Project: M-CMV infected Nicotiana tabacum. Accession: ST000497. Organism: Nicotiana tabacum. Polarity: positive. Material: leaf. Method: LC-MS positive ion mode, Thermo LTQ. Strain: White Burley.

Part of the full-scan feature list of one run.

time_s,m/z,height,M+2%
308,293.5,2.3e4,-
308,945.7,1.3e4,-
308,385.6,9.2e3,-
308,453.4,3.2e4,-
308,506.4,3.0e4,-
308,751.7,2.9e4,-
308,460.3,2.8e4,-
308,752.8,2.6e4,-
308,446.4,2.4e4,-
308,853.1,2.4e4,-
308,474.3,2.1e4,-
308,746.2,1.5e4,-
308,588.4,1.5e4,-
308,775.0,1.4e4,-
308,447.4,1.4e4,-
308,247.3,1.2e4,-
308,584.7,1.0e4,-
308,759.2,5.2e4,-
308,415.4,3.2e4,-
308,758.4,3.1e4,-
308,799.6,3.1e4,-
308,794.3,2.9e4,-
308,231.2,2.8e4,-
308,253.3,2.5e4,-
308,372.4,2.0e4,-
308,605.6,1.5e4,-
308,756.5,1.4e4,-
308,668.5,1.2e4,-
308,488.4,1.1e4,-
308,514.6,1.0e4,-
308,600.3,9.9e3,-
308,578.3,9.7e3,-
309,330.3,4.6e4,-
309,217.2,4.0e4,-
309,239.3,3.6e4,-
309,335.4,2.9e4,-
309,339.3,2.5e4,-
309,673.5,2.3e4,-
309,490.6,9.2e3,-
309,607.7,2.7e4,-
309,608.8,1.8e4,-
309,793.5,1.2e4,-
309,374.4,1.2e4,-
309,417.3,1.1e4,-
309,835.0,1.1e4,-
309,856.6,9.1e3,-
310,257.3,4.6e4,-
310,768.3,3.9e4,-
310,553.6,3.0e4,27
310,713.3,2.4e4,-
310,197.2,2.3e4,-
310,880.2,2.2e4,-
310,256.4,2.0e4,-
310,379.4,2.0e4,-
310,443.1,1.5e4,-
310,703.6,1.1e4,-
310,403.4,1.0e4,-
310,724.9,9.3e3,-
310,551.6,8.8e3,-
310,701.6,2.3e4,-
310,780.7,1.3e4,-
310,913.6,1.2e4,-
310,977.8,1.0e4,-
310,575.5,9.2e3,-
311,275.2,3.0e4,-
311,658.7,1.8e4,-
311,849.8,1.7e4,-
311,327.6,1.6e4,-
311,631.8,1.3e4,-
311,92.2,1.0e4,-
311,336.4,9.8e3,-
311,789.8,8.7e3,-
311,328.2,3.5e4,-
311,367.4,2.0e4,-
311,567.4,1.4e4,-
311,766.0,1.2e4,-
311,694.4,9.8e3,-
311,884.1,9.7e3,-
311,409.4,3.6e4,-
311,468.6,3.4e4,-
311,387.3,3.1e4,-
311,404.2,2.1e4,-
311,469.6,1.8e4,-
311,731.6,1.5e4,-
311,716.0,1.4e4,-
311,243.3,1.4e4,-
311,667.3,1.3e4,-
311,238.2,1.1e4,-
311,405.4,1.0e4,-
311,284.4,9.2e3,-
312,393.4,1.5e4,-
312,464.4,1.3e4,-
312,484.2,4.5e4,-
312,195.1,4.1e4,-
312,326.2,4.1e4,-
312,375.4,4.0e4,-
312,249.3,3.1e4,-
312,682.2,2.7e4,-
312,315.3,2.7e4,-
312,368.6,2.6e4,-
312,174.2,2.3e4,-
312,265.3,1.5e4,-
312,557.1,1.3e4,-
312,320.5,1.0e4,-
312,717.4,9.1e3,-
312,141.1,8.7e3,-
313,263.3,4.7e4,-
313,881.8,3.0e4,-
313,699.6,2.7e4,-
313,369.5,1.7e4,-
313,260.2,1.2e4,-
313,863.1,1.2e4,-
313,907.9,1.0e4,-
313,732.7,1.0e4,-
313,354.5,2.8e4,-
313,879.9,2.3e4,-
313,698.4,1.4e4,-
313,738.7,1.1e4,-
314,379.4,3.9e4,-
314,457.0,3.8e4,-
314,229.2,3.0e4,-
314,675.6,1.2e4,-
314,853.8,1.0e4,-
314,478.3,1.0e4,-
314,840.8,8.6e3,-
314,386.2,1.1e4,-
314,684.3,1.1e4,-
314,364.2,9.4e3,-
314,160.5,2.5e4,-
314,850.3,1.7e4,-
314,262.2,1.7e4,-
314,808.6,1.5e4,-
314,363.3,1.3e4,-
314,396.8,1.1e4,-
314,934.8,8.7e3,-
315,344.3,3.6e4,-
315,397.2,3.3e4,-
315,321.4,2.5e4,-
315,413.5,1.9e4,-
315,834.5,1.8e4,-
315,623.6,1.5e4,-
315,625.3,1.2e4,-
315,566.6,1.2e4,-
315,226.4,1.1e4,-
315,617.8,1.1e4,-
315,498.6,9.2e3,-
315,294.2,3.4e4,-
315,881.2,3.2e4,-
315,277.2,2.4e4,-
315,862.8,1.8e4,-
315,721.6,1.8e4,-
315,729.5,1.7e4,-
315,299.4,1.6e4,-
315,382.5,1.2e4,-
315,358.3,1.0e4,-
315,859.4,1.0e4,-
315,759.3,9.9e3,-
315,770.5,9.7e3,-
315,683.2,9.7e3,-
315,874.2,8.8e3,-
316,278.5,2.6e4,-
316,857.2,1.1e4,-
316,306.2,4.2e4,-
316,665.6,2.5e4,-
316,854.3,2.0e4,-
316,883.1,1.7e4,-
316,483.5,1.6e4,-
316,390.6,1.4e4,-
316,741.3,1.4e4,-
316,879.3,1.4e4,-
316,907.1,1.3e4,-
316,192.2,1.2e4,-
316,308.4,1.2e4,-
316,261.3,1.1e4,-
316,654.7,1.0e4,-
316,603.6,9.3e3,-
316,579.3,9.2e3,-
316,967.7,8.7e3,-
317,769.5,1.8e4,-
317,383.3,1.6e4,-
317,794.1,1.2e4,-
317,929.4,9.3e3,-
317,979.6,8.8e3,-
317,338.4,4.9e4,-
317,773.8,3.6e4,-
317,101.1,1.0e4,-
317,720.7,9.6e3,-
317,389.4,2.6e4,-
317,359.4,2.5e4,-
317,527.0,2.0e4,-
317,491.5,1.9e4,-
317,717.8,1.5e4,-
317,767.6,1.0e4,-
317,988.7,9.5e3,-
317,952.7,9.1e3,-
318,880.3,3.0e4,-
318,642.7,2.4e4,-
318,931.6,1.4e4,-
318,975.4,1.4e4,-
318,906.9,1.2e4,-
318,960.1,1.1e4,-
318,765.9,1.1e4,-
318,225.3,1.1e4,-
318,270.3,1.1e4,-
318,750.8,1.1e4,-
318,738.3,9.8e3,-
318,381.3,9.4e3,-
318,284.4,9.3e3,-
318,948.7,8.9e3,-
318,267.3,1.9e4,-
318,300.2,9.8e3,-
318,919.6,9.8e3,-
318,800.6,8.9e3,-
319,531.3,3.9e4,-
319,314.3,3.9e4,-
319,743.4,1.6e4,-
319,766.5,1.6e4,-
319,864.1,1.5e4,-
319,356.3,1.4e4,-
319,760.3,1.2e4,-
319,536.3,1.2e4,-
319,856.5,1.2e4,-
319,884.2,9.8e3,-
319,902.8,9.6e3,-
319,858.7,9.6e3,-
319,417.3,9.3e3,-
319,505.5,4.6e4,-
319,882.2,3.5e4,-
319,317.3,1.9e4,-
319,221.3,1.7e4,-
319,328.5,1.6e4,-
319,618.6,1.6e4,-
319,503.6,1.4e4,-
319,624.5,1.2e4,-
319,933.9,1.1e4,-
319,664.5,9.5e3,-
319,587.2,9.0e3,-
319,149.1,4.7e4,-
319,523.0,2.8e4,-
319,223.1,2.7e4,-
319,322.3,2.4e4,-
319,313.2,1.8e4,-
319,903.8,1.5e4,-
319,691.3,1.3e4,-
319,552.3,1.1e4,-
319,645.1,1.1e4,-
319,982.6,9.8e3,-
319,899.7,8.9e3,-
320,483.6,1.1e4,-
320,962.6,9.8e3,-
320,793.0,9.1e3,-
320,700.0,2.1e4,-
320,981.2,1.3e4,-
320,954.7,9.3e3,-
321,571.2,1.6e4,-
321,555.8,1.5e4,-
321,537.2,8.9e3,-
321,293.3,2.7e4,-
321,601.5,1.5e4,-
321,977.7,1.4e4,-
321,860.8,1.2e4,-
321,612.9,1.1e4,-
321,600.6,9.9e3,-
322,421.4,3.5e4,-
322,122.9,1.9e4,-
322,276.3,1.6e4,-
322,790.0,1.0e4,-
322,275.4,1.0e4,-
322,828.9,8.7e3,-
322,200.3,3.0e4,-
322,551.8,2.4e4,-
322,861.8,1.8e4,-
322,568.6,1.6e4,-
322,767.9,1.4e4,-
322,962.4,1.0e4,-
322,759.9,9.5e3,-
322,657.7,9.4e3,-
323,830.0,1.5e4,-
323,903.6,1.4e4,-
323,963.7,1.4e4,-
323,857.6,1.2e4,-
323,636.6,1.1e4,-
323,995.1,9.8e3,-
323,361.3,8.6e3,-
323,95.4,2.4e4,-
323,639.7,2.2e4,-
323,394.5,1.5e4,-
323,765.8,1.1e4,-
323,976.7,9.0e3,-
323,719.8,2.8e4,-
323,387.4,1.3e4,-
324,353.4,3.2e4,-
324,965.1,1.8e4,-
324,879.3,1.6e4,-
324,383.3,1.6e4,-
324,971.0,1.6e4,-
324,959.7,1.5e4,-
324,354.5,1.4e4,-
324,582.7,1.4e4,-
324,770.7,1.2e4,-
324,491.5,9.7e3,-
324,826.5,9.6e3,-
324,960.5,3.3e4,-
324,880.7,3.0e4,-
324,631.8,2.7e4,-
324,506.3,2.5e4,-
324,834.3,2.1e4,-
324,390.4,1.5e4,-
324,396.4,1.4e4,-
324,285.3,1.2e4,-
324,884.9,1.0e4,-
324,739.6,1.0e4,-
324,785.6,9.3e3,-
324,825.7,9.1e3,-
325,638.6,5.2e4,-
325,403.2,4.3e4,-
325,206.2,2.4e4,-
325,231.3,2.3e4,-
325,299.5,2.2e4,-
325,419.5,1.9e4,-
325,233.3,1.8e4,-
325,561.6,1.8e4,-
325,931.2,1.7e4,-
325,425.4,1.7e4,-
325,862.4,1.6e4,-
325,839.8,1.6e4,-
325,558.4,1.5e4,-
325,866.9,1.5e4,-
325,607.0,1.4e4,-
325,573.7,1.3e4,-
325,651.3,9.6e3,-
325,215.2,1.9e4,-
325,626.5,1.4e4,-
325,876.7,1.1e4,-
325,757.5,9.0e3,-
325,989.5,8.8e3,-
325,326.1,2.4e4,-
325,663.6,1.4e4,-
325,994.1,1.0e4,-
325,921.6,9.9e3,-
325,977.2,9.1e3,-
326,695.7,3.3e4,-
326,518.5,3.2e4,-
326,540.6,1.9e4,-
326,595.1,1.2e4,-
326,608.5,1.2e4,-
326,845.8,9.8e3,-
326,462.3,8.9e3,-
326,345.4,1.9e4,-
326,793.9,1.8e4,-
326,819.8,1.6e4,-
326,969.9,1.4e4,-
326,476.3,1.2e4,-
326,620.6,1.0e4,-
326,804.8,9.0e3,-
326,621.9,8.6e3,-
327,395.5,2.0e4,-
327,672.7,1.4e4,-
327,831.0,1.3e4,-
327,753.8,1.1e4,-
327,297.3,3.4e4,-
327,353.4,2.8e4,-
327,605.3,2.0e4,-
327,765.7,1.5e4,-
327,833.8,1.4e4,-
327,348.4,1.2e4,-
327,766.6,1.8e4,-
327,798.2,1.4e4,-
327,731.8,9.0e3,-
328,696.5,3.4e4,-
328,591.6,3.1e4,-
328,518.5,2.8e4,-
328,269.3,2.1e4,-
328,270.3,1.5e4,-
328,953.9,1.4e4,-
328,831.8,9.7e3,-
328,786.6,8.8e3,-
328,863.9,2.2e4,-
328,122.3,1.5e4,-
328,768.8,1.4e4,-
328,995.4,1.4e4,-
328,588.3,8.6e3,-
329,300.4,3.2e4,-
329,817.7,2.0e4,-
329,717.3,1.2e4,-
329,853.7,1.1e4,-
329,283.4,1.1e4,-
329,629.8,8.9e3,-
329,577.6,4.3e4,-
329,321.4,4.1e4,-
329,397.3,3.4e4,-
329,233.3,3.0e4,-
329,231.3,1.9e4,-
329,338.2,1.9e4,-
329,179.2,1.3e4,-
329,767.9,1.3e4,-
329,898.9,1.2e4,-
329,698.7,9.6e3,-
329,896.9,9.1e3,-
330,302.4,3.1e4,-
